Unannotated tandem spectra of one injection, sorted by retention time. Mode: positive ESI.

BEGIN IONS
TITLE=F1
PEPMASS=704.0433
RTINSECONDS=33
304.9294 7
314.8343 6
314.9565 8
376.0871 5
438.7130 6
446.8378 6
476.9668 6
477.9799 6
519.8233 8
520.1653 6
532.9041 6
582.0211 5
602.0132 6
602.6671 6
620.8176 5
644.0135 100
644.9754 9
645.0251 31
END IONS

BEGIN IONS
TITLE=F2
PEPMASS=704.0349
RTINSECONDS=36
162.9637 5
167.9399 4
232.9295 7
248.9122 7
352.9297 5
455.9789 5
472.9102 7
474.9076 5
478.9415 5
497.9986 6
543.7216 5
550.3766 8
592.9037 7
621.8950 5
622.0613 10
642.8709 7
644.0129 100
645.0003 10
END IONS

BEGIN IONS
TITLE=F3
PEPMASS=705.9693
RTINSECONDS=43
88.0489 3
602.0309 4
644.0090 100
644.9640 4
645.0224 14
646.0251 4
647.0114 3
END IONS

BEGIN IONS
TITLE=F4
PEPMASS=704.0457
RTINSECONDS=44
317.8970 3
349.9641 3
415.7572 5
418.8692 4
504.8140 3
582.0125 5
586.1584 4
602.9651 4
620.0189 3
643.9611 12
644.0129 100
645.0063 17
646.0210 4
652.3644 3
685.9822 5
END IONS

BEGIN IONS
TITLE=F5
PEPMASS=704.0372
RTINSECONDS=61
85.0764 5
311.9489 4
354.9133 3
382.9677 4
388.9474 4
408.8672 3
482.8544 3
507.8581 3
582.0366 3
620.9017 3
628.9611 3
644.0104 100
645.0095 25
END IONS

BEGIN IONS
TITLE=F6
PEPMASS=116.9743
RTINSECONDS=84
98.9532 50
108.9967 100
116.9741 53
END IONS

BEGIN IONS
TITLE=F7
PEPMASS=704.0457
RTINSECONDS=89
267.9398 7
341.8329 7
402.8729 5
417.8577 5
434.1589 9
457.1964 5
461.0645 6
507.9029 7
574.7327 7
592.8149 5
644.0088 100
645.0127 39
646.0088 8
656.7906 7
685.9878 10
END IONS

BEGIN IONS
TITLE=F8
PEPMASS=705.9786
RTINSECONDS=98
84.9596 5
169.0069 6
217.0465 7
299.0029 5
351.9843 6
441.7885 5
456.8602 5
531.0595 7
546.7540 7
576.7662 5
582.0128 6
600.8757 5
602.0043 10
613.9377 5
644.0128 100
645.0269 26
645.9888 5
666.6606 6
END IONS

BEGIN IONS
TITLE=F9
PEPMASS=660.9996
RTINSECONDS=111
164.9317 80
222.8700 76
326.9302 67
386.9311 61
404.8237 46
415.9689 48
470.8469 63
518.8378 41
553.2220 54
567.8135 37
572.8658 74
586.8585 39
604.4294 41
660.9905 100
END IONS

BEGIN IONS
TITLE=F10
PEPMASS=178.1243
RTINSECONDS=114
115.9782 4
119.0485 39
120.0489 11
142.9307 6
149.0109 5
149.0571 6
150.0083 5
178.1218 100
END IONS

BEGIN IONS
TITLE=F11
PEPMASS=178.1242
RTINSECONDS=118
91.0525 9
119.0489 17
130.9958 3
132.0044 7
166.9894 4
178.1227 100
END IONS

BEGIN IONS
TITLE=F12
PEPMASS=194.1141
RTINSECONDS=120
87.0476 51
107.0505 44
107.0703 37
118.0466 34
135.0441 100
142.9838 36
148.0927 46
153.0023 54
168.1638 44
174.9981 32
177.1140 49
END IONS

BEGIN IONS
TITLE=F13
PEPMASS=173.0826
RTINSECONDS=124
100.0769 11
113.9402 10
123.0033 7
146.0978 11
154.0200 5
173.0786 100
END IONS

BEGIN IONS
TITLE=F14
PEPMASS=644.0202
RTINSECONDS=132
143.0531 51
145.0670 44
153.1684 44
208.9263 71
256.8886 58
299.0793 51
340.8871 65
356.2484 60
396.8399 100
444.9763 36
494.8498 38
534.5531 40
538.9635 45
545.8174 36
603.0298 40
603.4518 55
613.1128 36
640.9932 42
END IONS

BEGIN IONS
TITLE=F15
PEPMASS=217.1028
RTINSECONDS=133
130.9449 7
152.9521 5
174.9780 7
181.1154 7
192.9988 5
217.1060 100
END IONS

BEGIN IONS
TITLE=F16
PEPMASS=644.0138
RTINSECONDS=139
149.0208 8
225.0259 6
262.9073 7
276.9443 7
301.8324 7
347.6776 10
355.9311 5
390.7718 9
391.9728 6
397.0506 10
408.8254 5
448.4048 11
469.1931 12
511.9777 7
536.9007 6
565.1521 7
584.8842 6
644.0091 100
END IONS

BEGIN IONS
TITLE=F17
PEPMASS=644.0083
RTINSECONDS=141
135.0011 9
204.0603 7
292.9875 5
311.9178 5
328.8786 10
372.0313 8
396.8730 7
422.8600 6
472.8820 6
484.9534 6
586.9035 8
600.8250 5
607.9728 7
616.7817 6
641.4899 7
644.0095 100
END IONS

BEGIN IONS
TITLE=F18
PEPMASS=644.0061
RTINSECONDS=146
155.0359 7
166.9381 6
194.1711 5
210.9664 6
268.9036 6
306.9568 6
311.1253 5
360.9836 6
405.8679 5
427.9353 11
460.8207 9
481.7945 9
540.7297 6
585.1011 7
602.0177 13
640.8379 5
641.0118 6
644.0118 100
END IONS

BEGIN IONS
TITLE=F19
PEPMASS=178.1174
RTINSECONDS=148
84.9590 25
116.0683 22
119.0476 100
143.0697 20
158.9589 65
END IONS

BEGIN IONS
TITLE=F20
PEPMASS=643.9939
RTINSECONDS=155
87.0448 42
212.9215 35
332.1754 48
436.8509 37
442.0173 28
445.3534 42
449.8775 25
495.0086 25
525.1272 25
529.4720 31
577.0586 28
580.7419 28
584.9958 42
602.0275 100
603.0088 26
640.9954 66
END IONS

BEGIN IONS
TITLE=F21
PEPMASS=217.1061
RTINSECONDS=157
87.0433 10
97.1025 9
117.0421 11
123.0840 6
127.0791 10
146.9991 8
147.9905 8
183.0178 5
217.1046 100
END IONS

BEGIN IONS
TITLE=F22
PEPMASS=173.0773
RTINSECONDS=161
84.9525 7
93.0739 8
95.9468 6
108.9145 8
132.0057 16
132.1004 9
150.0130 14
173.0780 100
END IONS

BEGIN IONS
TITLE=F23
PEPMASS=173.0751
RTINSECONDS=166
80.9461 6
84.9601 15
104.9974 5
144.9617 6
150.0138 10
173.0777 100
END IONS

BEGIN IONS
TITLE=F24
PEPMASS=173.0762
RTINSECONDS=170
125.9813 5
137.1216 5
150.0135 11
153.9597 6
173.0769 100
END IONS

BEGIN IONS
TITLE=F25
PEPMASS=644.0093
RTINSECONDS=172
219.1125 11
236.0269 8
242.9081 7
274.7202 12
282.9272 5
409.0005 8
454.7444 6
457.0136 5
473.8485 11
474.9795 7
498.1470 13
515.0054 5
540.2271 6
637.9741 6
640.9982 15
644.0025 100
END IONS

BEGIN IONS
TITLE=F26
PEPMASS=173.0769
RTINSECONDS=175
84.9643 10
88.0256 11
119.0177 13
122.0194 8
127.0894 10
130.9646 6
132.0050 5
150.0171 9
167.9762 8
173.0779 100
END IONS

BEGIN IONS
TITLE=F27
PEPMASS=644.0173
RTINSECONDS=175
308.9698 5
357.9420 6
369.2180 9
398.1009 12
408.9836 9
417.2141 7
424.9719 6
436.9062 10
481.2838 7
483.8586 6
536.8955 6
579.8306 7
595.0162 6
622.9117 6
641.0208 7
644.0159 100
END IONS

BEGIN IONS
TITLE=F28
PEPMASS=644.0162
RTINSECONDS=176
212.9824 11
220.9873 7
254.9988 7
295.1607 7
350.8651 6
389.4449 13
416.8570 7
468.0045 8
470.9499 8
497.1406 6
507.7785 6
533.0034 8
537.9684 6
580.9538 7
582.9921 9
598.8839 9
642.0583 9
644.0142 100
END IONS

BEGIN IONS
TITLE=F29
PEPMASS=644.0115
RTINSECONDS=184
135.0035 7
216.8678 8
247.0071 7
288.8672 13
360.1818 8
374.9650 7
383.0297 7
444.9313 7
451.1788 7
462.7836 9
464.9037 8
498.8031 8
503.9011 7
557.9689 12
582.9551 10
600.9556 7
604.9673 8
644.0179 100
END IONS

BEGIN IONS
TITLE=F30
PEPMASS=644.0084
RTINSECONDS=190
100.9463 8
140.0652 11
194.1260 13
282.8620 7
327.1886 8
328.9267 8
399.9617 11
410.9238 11
510.0793 12
559.2104 9
577.8126 8
580.8020 7
603.0356 8
603.2247 9
627.2538 10
641.0099 21
641.3001 8
644.0096 100
END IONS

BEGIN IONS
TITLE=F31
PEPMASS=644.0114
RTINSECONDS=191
133.0810 7
270.9737 6
287.0819 11
292.1520 6
321.8839 7
324.0074 7
329.9511 7
345.1036 6
361.0523 7
460.1722 7
486.9568 8
496.9835 10
535.8690 7
541.1588 7
583.2861 7
605.1146 7
623.9031 10
644.0175 100
END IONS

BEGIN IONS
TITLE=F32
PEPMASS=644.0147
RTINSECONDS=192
225.0432 9
262.9832 6
272.9663 9
288.9188 7
362.9537 10
392.7350 8
396.7279 6
415.1574 6
418.9207 8
421.9467 6
474.8604 7
502.9709 6
554.9255 10
556.8652 8
586.9282 10
611.1836 6
641.3160 9
644.0092 100
END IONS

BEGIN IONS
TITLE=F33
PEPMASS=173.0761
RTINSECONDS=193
88.0128 20
125.9862 6
131.0673 8
132.0083 19
137.1289 8
150.0142 21
173.0788 100
END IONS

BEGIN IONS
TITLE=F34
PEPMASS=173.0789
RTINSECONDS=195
108.9907 6
121.1045 10
127.1148 11
128.1068 5
128.9842 10
148.9802 10
149.9418 7
151.9441 6
173.0784 100
END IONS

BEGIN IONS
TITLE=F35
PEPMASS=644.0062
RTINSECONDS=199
104.9475 11
129.0697 6
221.1394 7
227.9575 11
252.9082 7
323.9790 7
330.1361 6
346.9773 7
367.1168 13
426.1653 10
432.9657 8
456.9672 6
465.7895 6
494.9067 7
501.9882 7
502.8355 7
641.0028 9
644.0087 100
END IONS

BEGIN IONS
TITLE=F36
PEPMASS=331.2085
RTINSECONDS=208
112.9206 5
124.9904 6
135.0033 3
136.9263 4
141.0582 4
149.0563 5
216.0126 5
227.2006 3
229.0854 4
232.0268 3
239.1122 6
249.0916 4
267.0702 6
296.9153 10
306.9681 4
316.0331 5
329.1923 14
331.2083 100
END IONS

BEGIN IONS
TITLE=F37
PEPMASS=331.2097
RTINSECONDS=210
223.1266 4
264.8583 8
264.9157 6
272.0591 8
298.1103 4
307.2252 4
329.1973 13
331.2090 100
END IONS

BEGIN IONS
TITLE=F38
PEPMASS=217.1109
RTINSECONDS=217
85.0623 61
97.0657 100
133.9228 78
135.0417 94
152.9767 58
166.9465 47
169.1209 94
193.0070 47
199.1332 100
END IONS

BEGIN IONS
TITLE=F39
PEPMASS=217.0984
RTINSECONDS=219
107.0840 57
166.9904 40
173.0818 62
174.0143 100
183.1744 48
194.0023 79
194.9994 76
202.0258 38
END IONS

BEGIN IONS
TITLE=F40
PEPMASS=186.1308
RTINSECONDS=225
84.9578 4
89.0464 9
115.0528 5
124.0878 5
125.9865 8
127.0911 9
129.0710 6
145.0652 7
145.1042 45
148.1326 9
163.1157 100
164.0309 8
164.1146 13
175.0946 9
181.1255 4
183.1269 7
186.1303 20
END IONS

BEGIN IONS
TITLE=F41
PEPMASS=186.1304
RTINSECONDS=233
74.9304 6
75.0269 11
101.0413 11
127.0940 44
135.0876 5
141.0693 6
145.1031 18
146.1052 14
159.1198 9
163.1163 100
163.9435 10
169.9553 7
181.1229 15
186.1333 15
END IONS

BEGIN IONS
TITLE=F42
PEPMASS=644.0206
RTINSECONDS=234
126.0521 8
140.9585 8
168.9330 6
230.0976 9
247.1223 7
272.8871 7
286.8840 8
300.8756 7
350.8898 8
400.9189 9
434.8536 6
559.1445 7
569.9561 8
584.9766 7
586.9002 7
606.0380 7
634.7916 12
644.0118 100
END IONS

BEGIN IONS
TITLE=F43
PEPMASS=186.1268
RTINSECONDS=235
75.0254 7
89.0410 9
93.0358 8
115.9977 10
118.0737 8
119.0821 5
127.0942 25
128.0586 5
128.0913 5
134.9716 7
145.1037 24
163.1133 100
164.1160 16
181.0919 7
181.1304 20
186.1296 6
END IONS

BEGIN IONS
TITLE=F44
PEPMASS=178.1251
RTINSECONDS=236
118.0753 6
119.0506 12
133.0653 6
137.0587 7
158.9612 4
172.9530 4
178.1244 100
END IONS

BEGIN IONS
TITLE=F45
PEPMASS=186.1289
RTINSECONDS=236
75.0285 6
77.0060 3
99.0641 14
127.0927 9
141.0901 6
143.0937 6
145.1042 29
149.1324 7
163.0000 3
163.1150 100
163.1983 3
181.1272 9
182.1323 4
186.1280 29
END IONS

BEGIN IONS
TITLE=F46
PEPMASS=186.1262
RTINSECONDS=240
75.0259 11
93.0386 9
99.0620 5
101.0416 5
107.0514 5
115.0593 5
125.0966 4
125.9609 4
127.0919 23
141.0942 4
145.1028 40
145.9311 5
162.0049 4
163.1145 100
163.9359 4
164.1271 7
181.1235 6
186.1299 22
END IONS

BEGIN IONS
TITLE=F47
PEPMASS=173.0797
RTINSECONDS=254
99.0789 7
117.0686 8
131.0842 5
131.1229 9
131.9731 8
132.0047 14
132.8912 7
133.9239 7
148.9954 7
173.0771 100
END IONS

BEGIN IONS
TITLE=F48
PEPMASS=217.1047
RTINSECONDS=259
80.9467 7
134.9657 5
176.9748 9
194.9476 14
217.1048 100
END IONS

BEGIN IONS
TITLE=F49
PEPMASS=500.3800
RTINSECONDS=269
115.0742 8
117.0930 63
118.0996 17
147.9236 11
156.0775 8
175.1351 85
201.9854 8
231.1513 18
233.1756 46
234.1810 17
273.9227 7
291.2217 10
367.2693 8
397.0389 7
424.8945 7
483.3589 100
484.3598 27
500.3846 74
END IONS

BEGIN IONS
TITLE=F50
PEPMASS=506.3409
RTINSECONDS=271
101.0556 16
146.1196 15
190.0704 13
215.1460 16
248.9562 10
309.1440 23
330.1854 13
369.2088 12
422.0323 12
441.7088 11
501.3057 18
506.3443 100
END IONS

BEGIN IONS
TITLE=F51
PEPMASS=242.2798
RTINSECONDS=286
130.1586 7
142.1608 100
143.1639 11
184.2071 22
186.2223 47
187.2249 17
197.8939 11
230.0810 7
236.0341 7
END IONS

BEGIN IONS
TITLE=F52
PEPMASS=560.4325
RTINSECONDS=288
99.0804 20
101.0943 11
117.0891 53
118.0900 14
119.0989 11
133.0870 12
175.1318 75
176.1379 16
233.1721 34
291.2143 15
309.2157 13
352.0325 14
367.2717 13
483.3507 14
537.9416 18
541.3867 27
542.3918 56
558.4211 100
END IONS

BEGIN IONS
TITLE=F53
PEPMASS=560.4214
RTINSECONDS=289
101.0966 8
115.0726 7
117.0909 87
155.0635 7
175.1311 49
176.1348 15
197.0506 7
234.1757 12
291.2089 15
310.9475 10
367.0106 7
455.7199 7
503.2762 8
522.0574 7
541.3818 51
542.3979 21
557.2547 8
558.4236 100
END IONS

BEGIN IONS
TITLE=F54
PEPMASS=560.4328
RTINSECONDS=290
80.9427 9
117.0707 12
117.0907 57
118.0941 11
175.1287 85
176.1365 14
233.1613 15
291.2142 16
292.2216 16
368.2788 10
407.3011 13
413.1918 9
463.9221 11
523.0592 12
541.3935 83
542.3967 46
558.4196 100
560.4249 11
END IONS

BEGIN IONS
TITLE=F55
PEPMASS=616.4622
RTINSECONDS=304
117.0904 47
175.1349 38
225.9309 33
227.9346 32
245.9365 73
267.9393 32
287.9455 39
289.9430 47
291.2192 34
336.9524 40
393.9701 42
455.9882 42
475.9953 35
477.9915 34
540.0147 37
558.0244 44
599.4365 39
616.4680 100
END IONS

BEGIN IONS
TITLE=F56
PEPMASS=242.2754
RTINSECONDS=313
123.0829 100
137.0936 54
184.2052 88
201.0791 46
228.0697 39
END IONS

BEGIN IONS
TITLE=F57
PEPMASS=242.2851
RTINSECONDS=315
85.0998 8
130.9695 7
142.1567 7
159.9657 5
186.2256 9
200.7913 6
205.1702 8
242.2867 100
END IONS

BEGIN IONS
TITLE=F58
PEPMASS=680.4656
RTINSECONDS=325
123.0068 16
133.0900 9
274.1363 14
290.8952 15
306.9378 10
319.0446 13
335.1696 16
338.2590 19
354.1648 10
387.2284 19
525.0500 12
566.1719 12
598.9470 14
604.9782 16
637.9863 13
644.9789 10
645.2592 11
680.4622 100
END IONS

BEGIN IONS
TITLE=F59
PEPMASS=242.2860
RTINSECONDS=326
83.0219 9
85.0991 11
86.0984 7
142.1572 6
186.2244 4
206.9995 6
238.8948 4
242.2830 100
END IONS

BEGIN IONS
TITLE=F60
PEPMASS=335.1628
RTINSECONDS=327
156.8897 6
174.1031 8
175.1114 7
183.1491 11
188.0654 6
234.8828 6
236.9633 8
251.2030 7
267.0979 6
299.2559 11
310.8731 10
333.2039 7
335.1595 100
END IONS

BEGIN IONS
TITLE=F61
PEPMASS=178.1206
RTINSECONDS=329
119.0506 21
178.1224 100
END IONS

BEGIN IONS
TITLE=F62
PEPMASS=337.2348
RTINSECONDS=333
85.0988 9
90.0593 9
113.0612 6
133.0859 7
151.0949 8
156.9852 10
168.0648 9
171.1499 15
172.1421 7
222.0563 11
270.9652 5
291.8788 5
295.1729 15
299.0485 12
315.1659 8
335.1595 17
335.2555 9
337.2347 100
END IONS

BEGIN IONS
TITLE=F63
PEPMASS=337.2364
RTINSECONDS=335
125.0185 5
129.0676 5
135.0016 7
149.0570 5
149.0991 5
175.1442 6
192.0708 5
228.9934 6
237.1497 12
282.2458 4
296.8646 6
305.8170 4
313.1994 10
319.2179 5
335.1571 10
335.2295 9
337.2335 100
END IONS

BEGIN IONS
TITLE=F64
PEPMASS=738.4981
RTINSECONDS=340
119.0210 13
147.0703 20
208.8701 12
265.0279 14
266.9728 11
300.9931 17
370.2329 13
387.0786 11
487.3188 10
509.1821 10
545.3335 16
583.1623 11
645.0339 12
650.5198 19
734.5599 29
735.7911 11
736.9722 10
738.5070 100
END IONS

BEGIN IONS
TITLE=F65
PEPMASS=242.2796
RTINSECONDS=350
85.1024 100
128.9685 16
142.1580 21
201.9992 24
225.1845 15
END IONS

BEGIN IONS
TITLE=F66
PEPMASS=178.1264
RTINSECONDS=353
91.0565 20
109.1016 9
116.9716 7
119.0493 17
178.1233 100
END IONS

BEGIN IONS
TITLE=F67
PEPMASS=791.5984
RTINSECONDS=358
117.0947 52
132.1001 11
181.0401 21
222.8771 13
233.1693 15
253.1951 11
268.0842 14
289.1783 13
350.2569 12
351.9686 15
381.8957 15
407.3017 12
466.3310 12
479.0977 18
494.5370 13
743.2374 11
773.5488 32
791.5922 100
END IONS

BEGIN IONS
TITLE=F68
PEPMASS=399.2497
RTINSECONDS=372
80.9495 9
109.0986 7
123.0450 11
163.0758 8
199.0728 28
200.0799 10
215.0729 11
243.0957 7
245.9420 7
263.8919 7
294.2382 8
299.1600 63
355.9518 8
356.0006 7
358.8218 7
358.9874 10
397.2953 29
399.2532 100
END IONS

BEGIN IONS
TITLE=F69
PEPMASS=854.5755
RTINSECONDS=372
178.1366 72
190.0963 96
316.9110 96
349.0087 100
421.2558 88
594.7282 92
605.6885 88
727.1803 100
740.8513 64
759.9402 80
805.9763 72
853.0666 64
END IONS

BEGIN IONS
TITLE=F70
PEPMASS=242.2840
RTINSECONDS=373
80.9507 4
85.1003 11
183.1678 6
184.2076 8
196.9406 6
223.1693 5
242.2873 100
END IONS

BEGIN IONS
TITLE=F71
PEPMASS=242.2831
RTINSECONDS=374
86.0200 9
142.1542 19
169.1934 7
220.0059 9
225.1792 5
225.2206 7
235.0104 6
242.2859 100
END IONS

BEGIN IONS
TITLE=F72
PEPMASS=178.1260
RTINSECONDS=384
74.9307 40
91.0525 53
118.9212 38
119.0486 100
120.0548 93
132.0642 33
148.0883 56
END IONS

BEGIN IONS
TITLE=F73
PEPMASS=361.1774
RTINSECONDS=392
123.0403 5
227.1588 5
263.0833 8
280.0901 4
324.2122 9
327.2738 4
359.0052 4
359.2068 6
359.2660 8
361.1754 100
END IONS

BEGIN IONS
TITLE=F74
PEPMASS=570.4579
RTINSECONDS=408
125.0989 12
133.0899 10
242.2732 10
267.1422 8
284.2962 7
311.1927 8
327.2068 7
371.2329 27
372.2378 18
456.8715 8
458.0363 10
510.2844 7
527.7650 9
551.3725 8
553.4222 22
554.4435 32
555.4436 12
570.4626 100
END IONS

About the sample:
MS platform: maXis
Study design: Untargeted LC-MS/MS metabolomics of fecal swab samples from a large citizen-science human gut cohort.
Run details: run type: blank
Data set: AmericanGut3K dataset
